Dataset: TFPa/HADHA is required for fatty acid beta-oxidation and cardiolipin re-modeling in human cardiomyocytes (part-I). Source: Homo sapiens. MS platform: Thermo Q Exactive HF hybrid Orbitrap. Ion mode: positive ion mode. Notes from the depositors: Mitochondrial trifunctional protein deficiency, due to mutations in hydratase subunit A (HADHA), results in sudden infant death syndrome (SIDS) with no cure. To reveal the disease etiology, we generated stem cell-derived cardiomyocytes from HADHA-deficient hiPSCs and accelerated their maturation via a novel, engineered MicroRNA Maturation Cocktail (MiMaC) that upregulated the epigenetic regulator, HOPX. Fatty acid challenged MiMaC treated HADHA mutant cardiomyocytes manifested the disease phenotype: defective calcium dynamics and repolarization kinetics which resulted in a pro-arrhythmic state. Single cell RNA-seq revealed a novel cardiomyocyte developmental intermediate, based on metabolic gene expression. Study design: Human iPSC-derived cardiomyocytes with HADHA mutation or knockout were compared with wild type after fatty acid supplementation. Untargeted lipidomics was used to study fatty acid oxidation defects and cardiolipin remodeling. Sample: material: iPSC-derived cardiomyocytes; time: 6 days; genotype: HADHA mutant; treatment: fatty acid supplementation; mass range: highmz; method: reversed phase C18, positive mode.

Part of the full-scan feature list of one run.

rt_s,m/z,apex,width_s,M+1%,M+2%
335,1912.879,1.5e5,7,119,-
335,1883.362,1.4e5,4,-,-
335,1898.358,1.3e5,7,-,-
335,1554.585,1.0e5,3,101,-
335,1545.583,9.9e4,7,-,-
335,1880.354,9.6e4,3,147,-
335,1974.371,7.3e4,3,-,-
335,1265.806,5.7e4,4,-,-
336,1917.360,3.6e5,6,137,-
336,1904.859,2.4e5,4,116,-
336,1952.375,2.4e5,7,-,-
336,1894.361,2.4e5,4,-,-
336,1924.372,1.9e5,6,78,93
336,1925.875,1.8e5,4,126,-
336,1533.580,1.8e5,3,-,-
336,1567.604,1.4e5,2,163,-
336,1937.860,1.4e5,8,121,-
336,1898.863,1.3e5,4,-,-
336,1948.878,1.2e5,2,93,-
336,1963.863,1.1e5,4,135,-
336,1659.137,8.1e4,4,-,-
336,1979.376,7.8e4,4,-,-
337,1465.101,2.5e5,3,-,-
337,1567.154,2.0e5,3,-,-
337,1914.860,1.6e5,4,169,-
337,1493.064,1.6e5,5,-,-
337,1556.596,1.5e5,4,-,-
337,1544.580,1.3e5,4,-,-
337,1569.079,1.1e5,4,140,-
337,1885.865,9.0e4,7,-,-
337,1961.862,8.9e4,5,-,-
337,1870.854,6.1e4,5,-,-
337,1558.581,2.3e5,5,132,-
337,1952.872,2.2e5,7,138,-
337,1893.857,2.2e5,6,105,-
337,1536.392,1.9e5,3,99,-
337,1951.357,1.7e5,3,-,-
337,1591.173,1.5e5,3,-,-
337,1966.869,1.5e5,6,111,-
337,1557.580,1.4e5,4,-,-
337,1936.370,1.4e5,10,81,-
337,1899.366,1.3e5,8,129,-
337,1948.346,1.1e5,2,-,-
338,1895.371,2.6e5,6,93,63
338,1535.597,2.4e5,5,47,-
338,1512.323,2.2e5,2,103,-
338,1927.366,2.0e5,4,150,-
338,1630.181,1.9e5,4,127,64
338,1947.856,1.7e5,3,66,78
338,1443.042,1.6e5,7,-,-
338,1966.366,1.5e5,6,-,-
338,1897.857,1.4e5,4,98,-
338,1521.585,1.2e5,8,-,-
338,1538.578,9.9e4,2,-,-
338,1685.158,3.7e5,3,95,54
338,1916.867,2.6e5,6,162,-
338,1574.044,2.3e5,3,87,-
338,1571.594,1.5e5,4,125,-
338,1523.593,1.2e5,6,-,-
338,1884.371,1.1e5,10,113,-
338,1958.352,9.8e4,3,-,-
339,1611.135,3.7e5,6,-,-
339,1546.078,2.9e5,4,102,-
339,1557.068,2.9e5,2,-,-
339,1534.590,2.5e5,5,-,-
339,1583.076,1.5e5,3,-,-
339,1925.858,1.4e5,6,-,-
339,1560.597,1.3e5,6,73,-
339,1960.858,9.7e4,4,-,-
339,1607.086,9.7e4,3,-,-
339,1567.595,9.4e4,2,103,-
339,1979.367,9.3e4,4,77,-
339,1969.380,9.0e4,3,-,-
339,1708.143,7.9e4,3,-,-
339,1613.143,7.4e4,4,-,-
339,1628.954,6.0e4,3,-,-
339,1419.043,5.5e4,4,-,-
340,1661.156,2.4e5,4,91,63
340,1493.165,1.6e5,3,-,-
340,1636.144,1.1e5,4,-,-
340,1963.379,1.0e5,12,-,-
340,1633.112,7.7e4,2,-,-
340,1583.596,6.2e4,2,-,-
340,1979.855,5.9e4,4,120,-
340,1438.158,1.8e5,2,-,-
340,1510.607,1.3e5,2,-,-
340,1628.167,1.0e5,3,94,-
340,1958.871,9.8e4,2,-,-
340,1527.596,8.0e4,4,-,-
340,1551.604,7.7e4,4,-,-
340,1581.592,6.0e4,4,-,-
341,1603.154,3.3e5,3,-,-
341,1984.383,9.0e4,7,-,-
341,1568.617,8.4e4,6,-,-
341,1970.397,8.0e4,10,-,-
341,1439.142,7.9e4,4,-,-
341,1683.140,7.8e4,3,-,-
341,1539.607,6.3e4,6,96,-
341,1514.602,6.2e4,3,99,-
341,1555.183,3.6e5,3,-,-
341,1600.112,1.6e5,3,93,-
341,1981.364,1.2e5,7,127,-
341,1307.795,1.1e5,2,77,-
341,1949.393,9.0e4,3,-,-
341,1954.895,8.9e4,3,-,-
341,1536.630,7.8e4,4,-,-
341,1670.159,6.4e4,3,-,-
341,1622.201,6.1e4,5,-,-
341,1524.616,6.1e4,6,-,-
341,1584.637,5.4e4,3,86,-
342,1593.227,7.9e4,2,-,-
342,1557.638,7.7e4,5,100,-
342,1888.378,6.7e4,6,-,-
342,1649.220,6.6e4,3,-,-
342,1529.616,5.2e4,3,-,-
342,1993.370,5.0e4,5,-,-
342,1568.200,2.3e5,3,-,-
342,1935.900,1.1e5,5,105,-
342,1892.886,9.4e4,4,-,-
342,1544.622,9.2e4,4,107,67
342,1962.896,8.2e4,5,-,-
342,1951.394,7.8e4,9,-,-
342,1563.618,7.1e4,6,150,109
342,1444.081,5.5e4,6,117,-
343,1550.162,2.0e5,4,77,-
343,1575.194,1.5e5,4,-,-
343,1492.079,1.4e5,4,121,-
343,1925.404,1.4e5,5,63,70
343,1548.627,1.4e5,4,54,-
343,1900.888,1.2e5,4,-,-
343,1943.400,1.2e5,6,-,-
343,1907.388,1.1e5,4,-,-
343,1916.401,1.1e5,6,-,-
343,1915.894,1.1e5,4,-,-
343,1917.902,1.1e5,5,-,-
343,1911.894,1.0e5,5,104,89
343,1468.105,1.0e5,4,87,-
343,1551.625,1.0e5,3,89,85
343,1940.390,1.0e5,5,90,-
343,1934.404,9.9e4,6,122,-
343,1506.606,9.2e4,3,-,-
343,1958.416,9.2e4,3,-,-
343,1527.620,8.5e4,3,-,-
343,1973.406,8.1e4,6,-,-
343,1886.381,7.6e4,4,-,-
343,1875.375,6.4e4,5,-,-
343,1893.382,6.1e4,4,-,-
343,1562.645,6.1e4,4,-,-
343,1646.207,1.3e5,4,100,-
343,1900.376,1.2e5,12,90,-
343,1943.898,1.1e5,7,-,-
343,1903.898,1.0e5,4,78,-
343,1936.405,1.0e5,5,97,-
343,1939.908,9.7e4,4,90,82
343,1912.394,8.8e4,7,123,-
343,1887.877,8.0e4,6,119,102
343,1885.874,7.6e4,4,-,-
343,1518.607,7.5e4,4,117,83
343,1573.637,6.1e4,4,97,-
343,1889.381,4.7e4,4,174,-
344,1989.362,3.5e5,3,125,76
344,1520.208,3.4e5,3,-,-
344,1632.230,2.5e5,4,108,91
344,1544.210,2.5e5,4,-,-
344,1517.097,2.2e5,2,-,-
344,1219.803,1.8e5,4,76,34
344,1964.362,1.6e5,3,-,-
344,1929.403,1.4e5,3,66,-
344,1949.914,1.3e5,2,75,-
344,1925.904,1.2e5,4,80,-
344,1543.618,1.1e5,6,-,-
344,1923.405,9.9e4,4,-,-
344,1945.906,9.5e4,7,-,-
344,1908.873,9.0e4,2,-,-
344,1289.085,8.8e4,3,88,-
344,1541.618,8.5e4,6,71,-
344,1947.399,8.3e4,7,123,-
344,1530.603,8.1e4,7,-,-
344,1880.866,8.1e4,2,-,-
344,1475.060,7.9e4,3,-,-
344,1883.881,7.8e4,5,-,-
344,1961.396,7.4e4,4,-,-
344,1873.372,5.6e4,4,-,-
344,1513.586,5.2e4,3,-,-
344,1619.135,2.4e5,6,-,-
345,1919.880,8.3e4,2,-,-
345,1654.201,2.4e5,3,106,69
345,1509.201,8.7e4,3,-,-
345,1952.903,8.6e4,8,-,-
345,1921.885,7.6e4,6,-,-
345,1926.382,6.8e4,3,-,-
345,1658.146,6.6e4,6,78,-
345,1592.622,6.4e4,4,-,-
345,1975.404,5.9e4,7,138,-
345,1577.612,5.4e4,2,-,-
345,1996.395,4.9e4,3,-,-
345,1597.628,3.5e4,3,-,-
346,1501.074,3.0e5,5,-,-
346,1632.130,1.8e5,5,88,-
346,1608.119,1.4e5,5,-,-
